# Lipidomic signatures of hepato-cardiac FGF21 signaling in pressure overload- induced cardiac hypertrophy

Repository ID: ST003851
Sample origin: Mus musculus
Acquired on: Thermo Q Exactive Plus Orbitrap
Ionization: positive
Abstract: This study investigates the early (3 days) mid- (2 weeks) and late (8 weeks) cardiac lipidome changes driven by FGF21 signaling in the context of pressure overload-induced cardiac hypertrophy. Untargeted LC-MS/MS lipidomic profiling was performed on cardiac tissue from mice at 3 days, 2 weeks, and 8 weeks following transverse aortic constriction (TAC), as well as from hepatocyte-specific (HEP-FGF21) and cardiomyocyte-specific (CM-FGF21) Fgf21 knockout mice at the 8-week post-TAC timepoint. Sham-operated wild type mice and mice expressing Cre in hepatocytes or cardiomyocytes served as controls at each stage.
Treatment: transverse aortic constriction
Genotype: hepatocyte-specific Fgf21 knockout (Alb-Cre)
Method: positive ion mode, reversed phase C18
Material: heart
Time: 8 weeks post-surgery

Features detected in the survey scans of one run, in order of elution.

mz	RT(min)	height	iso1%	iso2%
161.116	7.14	5.5e5	-	-
255.182	7.14	4.9e5	-	-
893.639	7.17	1.1e6	-	-
209.176	7.17	5.4e5	-	-
294.181	7.17	5.3e5	-	-
291.254	7.17	5.2e5	-	-
249.179	7.17	5.0e5	-	-
152.144	7.17	4.8e5	-	-
262.155	7.17	4.6e5	-	-
275.175	7.17	4.6e5	-	-
163.087	7.17	4.3e5	-	-
228.150	7.17	4.2e5	-	-
301.239	7.20	1.0e6	-	-
236.187	7.20	9.2e5	-	-
202.180	7.20	5.0e5	-	-
218.154	7.20	4.9e5	-	-
260.176	7.23	8.5e5	-	-
266.198	7.23	7.9e5	-	-
225.123	7.23	5.6e5	-	-
176.071	7.23	5.4e5	-	-
718.576	7.23	5.2e5	-	-
269.176	7.23	5.1e5	-	-
816.720	7.26	9.1e5	-	-
633.525	7.26	9.0e5	-	-
195.169	7.26	8.9e5	-	-
247.144	7.26	8.0e5	-	-
193.145	7.26	5.3e5	-	-
290.186	7.26	5.2e5	-	-
180.113	7.26	5.1e5	-	-
308.233	7.29	1.2e6	-	-
233.176	7.29	1.1e6	-	-
225.207	7.29	1.0e6	-	-
244.166	7.29	8.0e5	-	-
347.292	7.29	7.0e5	-	-
232.145	7.29	6.1e5	-	-
190.159	7.29	6.1e5	-	-
183.121	7.29	5.8e5	-	-
314.223	7.29	5.6e5	-	-
242.206	7.29	5.5e5	-	-
269.197	7.29	5.5e5	-	-
251.139	7.29	5.4e5	-	-
321.254	7.29	4.7e5	-	-
294.218	7.33	1.2e6	-	-
280.213	7.33	1.1e6	-	-
268.202	7.33	1.0e6	-	-
254.186	7.33	8.6e5	-	-
291.207	7.33	5.0e5	-	-
322.213	7.33	5.0e5	-	-
320.245	7.33	4.9e5	-	-
230.186	7.33	4.4e5	-	-
306.218	7.36	1.0e6	-	-
238.203	7.36	8.8e5	-	-
302.223	7.36	5.1e5	-	-
216.150	7.36	4.8e5	-	-
208.153	7.36	4.8e5	-	-
332.281	7.39	9.3e5	-	-
196.153	7.39	8.9e5	-	-
768.546	7.39	7.8e5	-	-
276.218	7.39	7.0e5	-	-
294.265	7.39	5.5e5	-	-
266.139	7.39	5.5e5	-	-
265.155	7.39	5.5e5	-	-
277.155	7.39	5.4e5	-	-
244.202	7.39	5.3e5	-	-
253.239	7.39	5.0e5	-	-
253.227	7.39	4.7e5	-	-
185.201	7.39	4.6e5	-	-
309.217	7.39	4.6e5	-	-
154.142	7.39	4.4e5	-	-
177.124	7.42	1.2e6	-	-
227.187	7.42	1.2e6	-	-
296.197	7.42	9.8e5	-	-
176.128	7.42	9.1e5	-	-
200.140	7.42	8.6e5	-	-
300.207	7.42	5.4e5	-	-
261.215	7.42	5.4e5	-	-
170.165	7.42	5.3e5	-	-
162.113	7.42	5.3e5	-	-
275.212	7.42	5.0e5	-	-
197.202	7.42	4.9e5	-	-
187.123	7.42	4.9e5	-	-
282.218	7.42	4.5e5	-	-
213.124	7.42	4.5e5	-	-
191.140	7.45	9.5e5	-	-
309.228	7.45	6.1e5	-	-
220.153	7.45	5.1e5	-	-
213.168	7.45	5.1e5	-	-
157.170	7.45	5.0e5	-	-
321.276	7.45	4.1e5	-	-
212.148	7.45	3.7e5	-	-
283.213	7.48	5.3e5	-	-
228.179	7.48	4.9e5	-	-
317.234	7.48	4.1e5	-	-
167.126	7.51	1.1e6	-	-
226.155	7.51	1.0e6	-	-
303.254	7.51	6.3e5	-	-
748.543	7.51	6.1e5	-	-
271.165	7.51	5.3e5	-	-
261.243	7.51	4.9e5	-	-
178.108	7.51	4.9e5	-	-
800.560	7.54	1.1e6	-	-
155.155	7.54	5.2e5	-	-
396.332	7.54	4.2e5	-	-
166.063	7.64	4.5e5	-	-
226.120	7.68	9.9e5	-	-
208.771	7.68	9.0e5	-	-
838.592	7.68	5.4e5	-	-
1055.755	7.68	4.8e5	-	-
860.598	7.74	8.6e5	-	-
892.655	7.78	4.6e5	-	-
1086.761	7.78	4.3e5	-	-
857.586	7.81	9.0e5	-	-
1484.107	7.81	7.4e5	-	-
756.553	7.84	1.1e6	-	-
320.245	7.84	4.0e5	-	-
222.168	7.91	7.0e5	-	-
194.137	7.91	6.0e5	-	-
170.165	7.91	4.9e5	-	-
281.222	7.91	4.9e5	-	-
256.191	7.91	4.4e5	-	-
180.113	7.91	4.2e5	-	-
290.186	7.91	4.2e5	-	-
1494.149	7.94	1.1e6	84	-
227.187	7.94	1.0e6	-	-
253.222	7.94	5.0e5	-	-
237.123	7.94	4.6e5	-	-
302.223	7.94	4.2e5	-	-
705.520	7.94	4.2e5	-	-
291.207	7.94	4.0e5	-	-
285.237	7.94	4.0e5	-	-
276.171	7.94	3.8e5	-	-
209.176	7.94	3.8e5	-	-
200.184	7.97	4.5e5	-	-
162.112	7.97	4.3e5	-	-
231.186	8.00	1.0e6	-	-
251.139	8.00	4.7e5	-	-
266.139	8.00	4.4e5	-	-
245.194	8.00	4.4e5	-	-
170.137	8.00	3.9e5	-	-
304.238	8.00	3.7e5	-	-
1460.107	8.03	1.1e6	110	-
822.602	8.03	9.4e5	-	-
162.112	8.03	5.5e5	-	-
277.155	8.03	4.4e5	-	-
283.202	8.03	3.9e5	-	-
818.641	8.07	5.3e5	-	-
183.121	8.07	4.8e5	-	-
178.086	8.07	4.4e5	-	-
185.201	8.07	4.2e5	-	-
238.107	8.07	4.0e5	-	-
798.601	8.10	9.7e5	-	-
255.182	8.13	3.8e5	-	-
321.276	8.13	3.7e5	-	-
783.639	8.16	1.1e6	59	-
806.608	8.20	3.9e5	-	-
685.625	8.23	5.0e5	-	-
759.575	8.23	4.4e5	-	-
819.607	8.26	8.3e5	-	-
919.654	8.26	8.0e5	-	-
354.279	8.26	7.0e5	-	-
868.654	8.26	5.4e5	-	-
795.610	8.26	5.2e5	-	-
979.712	8.26	4.4e5	-	-
982.702	8.26	3.6e5	-	-
907.632	8.29	1.2e6	56	-
770.608	8.29	6.1e5	-	-
738.545	8.43	7.9e5	-	-
809.655	8.43	6.9e5	-	-
197.184	8.43	4.4e5	-	-
261.242	8.43	4.2e5	-	-
256.191	8.43	4.1e5	-	-
293.197	8.43	4.1e5	-	-
241.166	8.43	3.7e5	-	-
832.584	8.46	1.0e6	-	-
692.524	8.46	9.9e5	-	-
271.165	8.46	4.4e5	-	-
236.187	8.49	8.3e5	-	-
814.536	8.49	8.2e5	-	-
862.633	8.49	8.0e5	61	-
277.155	8.49	5.6e5	-	-
291.254	8.49	5.2e5	-	-
173.129	8.49	5.1e5	-	-
213.168	8.49	4.6e5	-	-
317.234	8.49	3.9e5	-	-
290.186	8.49	3.9e5	-	-
218.154	8.49	3.7e5	-	-
764.560	8.52	8.8e5	-	-
170.165	8.52	5.8e5	-	-
255.182	8.52	4.8e5	-	-
238.107	8.52	4.8e5	-	-
300.207	8.52	4.6e5	-	-
661.494	8.52	4.6e5	-	-
183.121	8.52	4.6e5	-	-
237.123	8.52	4.1e5	-	-
197.201	8.52	4.1e5	-	-
187.123	8.52	4.1e5	-	-
192.138	8.56	9.6e5	-	-
745.624	8.56	6.4e5	-	-
193.145	8.56	4.7e5	-	-
281.222	8.56	4.6e5	-	-
